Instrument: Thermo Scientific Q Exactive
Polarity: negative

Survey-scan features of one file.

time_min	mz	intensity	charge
3.25	134.047	2.9e5	-
3.25	181.009	1.2e5	-
3.25	204.970	6.9e4	-
3.25	186.973	5.6e4	-
3.25	71.013	5.2e4	-
3.26	116.072	1.5e5	-
3.26	173.957	1.4e5	-
3.26	95.010	7.0e4	-
3.26	156.991	6.6e4	-
3.26	156.944	4.5e4	-
3.27	116.934	3.6e5	-
3.27	163.896	8.9e4	-
3.27	254.961	8.5e4	-
3.27	113.022	6.5e4	-
3.27	188.035	6.4e4	-
3.27	147.946	6.1e4	-
3.27	197.994	4.0e4	-
3.28	146.908	1.2e5	-
3.28	165.894	9.2e4	-
3.29	169.849	2.3e5	-
3.29	171.847	7.2e4	-
3.29	100.985	6.3e4	-
3.29	167.065	5.6e4	-
3.30	108.996	3.0e5	-
3.30	294.931	1.8e5	-
3.30	167.851	1.8e5	-
3.30	340.924	4.0e4	-
3.32	135.045	1.0e5	-
3.33	157.997	3.7e5	-
3.33	72.009	8.5e4	-
3.33	169.017	6.5e4	-
3.33	305.024	5.7e4	-
3.35	330.861	2.2e5	1
3.35	296.929	1.8e5	-
3.35	222.765	9.9e4	-
3.35	182.825	8.5e4	-
3.35	338.976	5.0e4	-
3.35	220.767	4.8e4	-
3.35	180.827	4.3e4	-
3.35	96.985	4.3e4	-
3.36	135.045	1.0e5	1
3.36	224.763	7.8e4	-
3.36	184.823	4.3e4	-
3.37	303.681	8.0e4	-
3.37	255.881	7.8e4	-
3.37	301.683	6.2e4	-
3.37	256.879	4.3e4	-
3.38	336.978	4.3e4	-
3.39	95.010	7.0e4	-
3.39	253.883	6.3e4	-
3.39	80.940	6.0e4	-
3.39	78.941	5.4e4	-
3.39	305.679	4.2e4	-
3.40	191.090	3.9e4	-
3.41	157.053	1.1e5	-
3.42	115.003	4.2e4	-
3.43	71.013	5.1e4	-
3.43	229.009	4.6e4	-
3.43	80.940	4.2e4	-
3.48	190.087	3.3e5	-
3.48	158.038	5.4e4	-
3.50	135.045	1.2e5	-
3.51	132.045	1.3e5	-
3.51	157.053	1.3e5	-
3.52	159.058	2.0e5	-
3.54	156.045	7.0e4	-
3.55	135.045	1.3e5	-
3.56	241.073	1.1e5	-
3.56	156.065	8.0e4	-
3.57	157.053	1.3e5	-
3.57	159.127	7.6e4	-
3.57	129.103	4.2e4	-
3.59	143.991	1.4e5	-
3.59	159.001	6.7e4	-
3.59	94.951	4.6e4	-
3.60	160.067	3.1e5	-
3.60	361.064	1.2e5	-
3.60	169.040	8.0e4	-
3.60	218.082	6.1e4	-
3.61	169.077	5.6e4	-
3.62	146.052	6.3e4	-
3.63	144.101	1.8e5	-
3.63	146.061	1.0e5	-
3.63	159.128	8.0e4	-
3.63	279.233	6.1e4	-
3.63	309.171	5.8e4	-
3.63	158.083	5.2e4	-
3.63	257.925	3.9e4	-
3.64	176.071	2.3e5	-
3.64	257.239	8.4e4	-
3.64	145.042	5.2e4	-
3.64	129.102	4.7e4	-
3.64	225.139	4.4e4	-
3.64	158.040	4.1e4	-
3.65	130.059	2.3e5	-
3.65	281.248	2.0e5	1
3.66	143.990	1.7e5	-
3.66	255.102	8.2e4	-
3.66	159.000	7.7e4	-
3.66	300.968	7.1e4	-
3.66	129.008	4.5e4	-
3.69	447.134	1.5e5	1
3.69	157.053	9.7e4	-
3.69	269.248	7.9e4	-
3.69	314.130	4.0e4	-
3.70	248.997	1.3e5	-
3.70	211.036	8.2e4	-
3.70	414.301	5.9e4	1
3.70	221.082	5.2e4	-
3.71	143.991	1.2e5	-
3.71	159.000	4.5e4	-
3.73	144.100	1.7e5	-
3.73	255.362	8.7e4	1
3.74	158.124	4.1e5	-
3.74	92.050	2.0e5	1
3.75	120.045	9.2e4	-
3.75	188.905	6.0e4	-
3.76	257.240	1.1e5	-
3.77	157.998	3.5e5	-
3.80	157.998	3.2e5	-
3.80	158.125	2.9e5	-
3.80	257.240	1.2e5	-
3.80	144.101	8.1e4	-
3.81	92.025	4.0e4	-
3.82	255.104	8.2e4	-
3.82	94.951	4.1e4	-
3.85	158.124	3.1e5	1
3.85	264.008	1.9e5	1
3.85	257.240	1.0e5	-
3.85	255.362	8.8e4	-
3.85	144.100	6.9e4	-
3.85	181.941	5.9e4	-
3.86	220.147	7.4e4	-
3.87	236.105	3.0e5	1
3.87	356.171	2.6e5	1
3.87	158.125	2.3e5	1
3.88	221.154	1.9e5	1
3.88	255.364	8.2e4	-
3.89	255.101	6.3e4	-
3.93	241.217	1.2e5	1
3.93	250.055	4.4e4	-
3.94	157.999	4.0e4	-
4.00	165.040	9.8e4	-
4.04	249.052	3.2e5	-
4.04	181.077	2.4e5	1
4.06	219.077	4.0e5	-
4.06	179.035	2.8e5	-
4.06	417.322	2.2e5	1
4.06	105.979	1.2e5	-
4.09	146.966	2.5e5	-
4.09	258.921	1.3e5	-
4.09	155.027	1.2e5	-
4.09	223.028	9.2e4	-
4.09	339.927	7.1e4	-
4.09	282.073	6.3e4	-
4.09	222.990	6.0e4	-
4.09	200.119	5.5e4	-
4.09	143.990	5.5e4	-
4.09	149.969	5.4e4	-
4.09	365.117	4.4e4	-
4.09	253.123	4.4e4	-
4.09	226.995	4.4e4	-
4.11	158.125	2.2e5	-
4.11	221.104	1.5e5	-
4.11	198.954	1.3e5	-
4.11	213.186	1.1e5	1
4.11	401.088	1.1e5	1
4.11	276.931	9.1e4	-
4.11	98.949	8.2e4	-
4.11	105.046	6.4e4	-
4.11	313.078	5.9e4	-
4.11	301.119	5.7e4	-
4.11	124.984	4.8e4	-
4.11	157.024	4.5e4	-
4.11	136.026	4.0e4	-
4.14	214.108	2.1e5	1
4.14	107.050	1.4e5	-
4.14	205.160	6.6e4	-
4.14	93.009	4.0e4	-
4.16	96.977	9.9e4	-
4.16	161.108	5.6e4	-
4.16	105.960	5.3e4	-
4.18	203.082	2.8e5	-
4.18	132.082	2.5e5	-
4.18	176.071	1.8e5	1
4.18	165.040	1.4e5	-
4.18	122.976	5.6e4	-
4.18	215.119	5.2e4	-
4.18	235.121	5.2e4	-
4.18	331.267	4.7e4	-
4.18	153.067	4.3e4	-
4.21	185.154	2.7e5	-
4.21	297.243	1.9e5	1
4.21	249.088	1.2e5	-
4.21	137.986	1.1e5	-
4.21	99.009	9.7e4	-
4.21	293.016	8.5e4	-
4.21	201.103	8.1e4	-
4.21	352.213	8.1e4	-
4.21	205.062	8.1e4	-
4.21	180.030	5.4e4	-
4.21	291.114	5.2e4	-
4.21	512.268	5.2e4	-
4.21	213.015	4.4e4	-
4.21	95.010	4.2e4	-
4.21	327.181	4.2e4	-
4.23	333.091	4.0e5	-
4.23	269.212	3.6e5	1
4.23	166.051	3.4e5	-
4.23	181.017	2.3e5	-
4.23	200.093	1.9e5	-
4.23	151.040	1.6e5	-
4.23	191.979	1.4e5	-
4.23	253.144	1.2e5	-
4.23	135.945	1.2e5	-
4.23	106.041	1.2e5	-
4.23	81.046	1.1e5	-
4.23	147.012	1.1e5	-
4.23	108.045	1.0e5	-
4.23	196.025	9.2e4	-
4.23	167.020	8.6e4	-
4.23	391.289	8.5e4	-
4.23	191.108	8.4e4	-
4.23	287.104	8.4e4	-
4.23	209.155	8.1e4	-
4.23	187.107	7.8e4	-
4.23	84.009	7.7e4	-
4.23	152.046	7.5e4	-
4.23	113.024	6.9e4	-
4.23	145.087	6.6e4	-
4.23	100.004	4.8e4	-
4.23	114.019	4.6e4	-
4.23	295.228	4.5e4	-
4.23	120.057	4.4e4	-
4.23	253.087	4.2e4	-
4.26	329.152	2.8e5	-
4.26	173.072	2.6e5	-
4.26	131.037	2.6e5	-
4.26	281.041	2.4e5	-
4.26	131.069	2.4e5	-
4.26	92.050	1.8e5	-
4.26	187.054	1.8e5	-
4.26	118.066	1.7e5	-
4.26	299.259	1.7e5	-
4.26	330.919	1.4e5	-
4.26	145.053	1.2e5	-
4.26	119.947	1.1e5	-
4.26	331.149	9.8e4	-
4.26	108.022	9.2e4	-
4.26	131.050	8.8e4	-
4.26	312.908	8.1e4	-
4.26	141.046	7.0e4	-
4.26	156.067	5.9e4	-
4.26	158.028	5.8e4	-
4.26	156.018	5.6e4	-
4.26	332.916	5.6e4	-
4.26	240.028	5.2e4	-
4.26	250.072	5.2e4	-
4.26	137.940	5.1e4	-
4.26	241.181	4.6e4	-
4.26	183.139	4.2e4	-
4.26	196.843	3.9e4	-
4.28	93.034	3.9e5	-
4.28	128.072	3.6e5	-
4.28	162.019	3.5e5	-
4.28	155.082	3.5e5	-
4.28	165.019	2.9e5	-
4.28	165.055	2.5e5	-
4.28	92.928	2.3e5	-
4.28	271.228	2.2e5	-
4.28	118.030	1.9e5	-
4.28	84.020	1.6e5	-
4.28	155.108	1.2e5	-
4.28	94.925	1.2e5	-
4.28	213.149	1.1e5	-
4.28	189.067	1.1e5	-
4.28	168.030	9.8e4	-
4.28	160.043	9.3e4	-
4.28	199.134	9.1e4	-
4.28	169.123	7.3e4	-
4.28	163.015	6.3e4	-
4.28	96.970	6.1e4	-
4.28	185.082	5.5e4	-
4.28	215.082	5.2e4	-
4.28	139.015	4.9e4	-
4.28	142.051	4.5e4	-
4.28	88.004	4.4e4	-
4.28	173.118	4.0e4	-
4.28	134.025	3.9e4	-
4.28	211.134	3.8e4	-
4.28	177.030	3.8e4	-
4.30	195.089	3.6e5	-
4.30	214.072	3.2e5	-
4.30	98.025	2.7e5	-
4.30	124.040	2.5e5	-
4.30	171.102	2.4e5	-
4.30	218.093	2.0e5	1
4.30	183.041	1.8e5	-
4.30	255.171	1.7e5	-
4.30	373.115	1.6e5	-
4.30	161.035	1.5e5	-
4.30	134.895	1.5e5	-
4.30	150.056	1.4e5	-
4.30	181.073	1.3e5	-
4.30	233.003	1.2e5	-
4.30	255.054	1.1e5	-
4.30	141.092	1.1e5	-
4.30	157.087	1.0e5	-
4.30	122.025	1.0e5	-
4.30	185.118	9.8e4	-
4.30	330.110	9.1e4	-
4.30	125.035	9.1e4	-
4.30	94.030	8.2e4	-
4.30	185.035	8.1e4	-
4.30	409.092	8.0e4	-
4.30	71.013	7.7e4	-
4.30	203.046	7.7e4	-
4.30	127.076	7.3e4	-
4.30	176.035	7.1e4	-
4.30	192.030	6.0e4	-
4.30	201.113	5.9e4	-
4.30	790.539	5.5e4	-
4.30	178.051	5.3e4	-
4.30	187.097	5.0e4	-
4.30	186.067	4.8e4	-
4.30	136.892	4.8e4	-
4.30	162.031	4.6e4	-
4.30	183.102	4.2e4	-
4.30	112.040	3.9e4	-
4.30	206.046	3.9e4	-
4.30	119.025	3.8e4	-
4.33	156.030	4.3e5	-
4.33	267.090	4.3e5	-
4.33	184.061	4.3e5	-
4.33	154.051	3.7e5	-
4.33	140.035	3.6e5	-
4.33	170.046	3.2e5	-
4.33	85.029	3.0e5	-
4.33	165.078	2.7e5	-
4.33	196.061	2.1e5	-
4.33	263.115	1.9e5	-
4.33	766.539	1.8e5	1
4.33	215.015	1.5e5	-
4.33	242.070	1.2e5	-
4.33	261.034	8.8e4	-
4.33	143.071	8.6e4	-
4.33	324.135	8.4e4	-
4.33	217.012	6.7e4	-
4.33	236.997	6.3e4	-
4.33	126.019	5.7e4	-
4.33	762.507	5.6e4	-
4.33	113.036	5.6e4	-
4.33	231.041	5.0e4	-
4.33	139.076	4.9e4	-
4.33	132.929	4.2e4	-
4.33	178.014	4.1e4	-
4.35	116.934	3.3e5	-
4.35	183.066	2.9e5	1
4.35	146.908	9.7e4	-
4.35	297.134	5.4e4	-
4.35	342.080	4.3e4	-
4.38	870.586	6.7e4	-
4.38	868.606	6.6e4	-
4.38	148.906	4.2e4	-
4.40	194.906	1.5e5	-
4.40	279.092	5.9e4	-
4.40	255.089	5.7e4	-
4.40	147.946	4.4e4	-
4.43	198.954	1.2e5	-
4.43	232.925	6.8e4	-
4.43	306.103	5.6e4	-
4.43	286.912	5.1e4	-
4.43	840.575	5.0e4	1
4.43	194.940	4.9e4	-
4.43	193.108	4.6e4	-
4.43	842.555	4.6e4	-
4.45	287.079	9.8e4	-
4.45	174.955	6.3e4	-
4.45	100.040	4.3e4	-
4.47	258.921	1.6e5	-
4.47	336.898	1.1e5	1
4.47	168.056	8.1e4	-
4.47	251.097	5.7e4	-
4.47	281.108	4.1e4	-
4.50	187.051	2.5e5	-
4.50	166.984	1.2e5	-
4.50	96.009	9.6e4	-
4.50	278.000	9.5e4	-
4.50	156.998	8.2e4	-
4.50	295.087	7.6e4	-
4.50	212.068	6.6e4	-
4.52	406.429	2.1e5	1
4.52	405.908	1.8e5	1
4.52	488.170	1.6e5	1
4.52	464.125	1.0e5	-
4.52	378.130	6.4e4	-
4.52	405.901	5.6e4	-
4.52	502.155	4.8e4	-
4.52	378.136	4.7e4	-
4.52	172.061	4.5e4	-
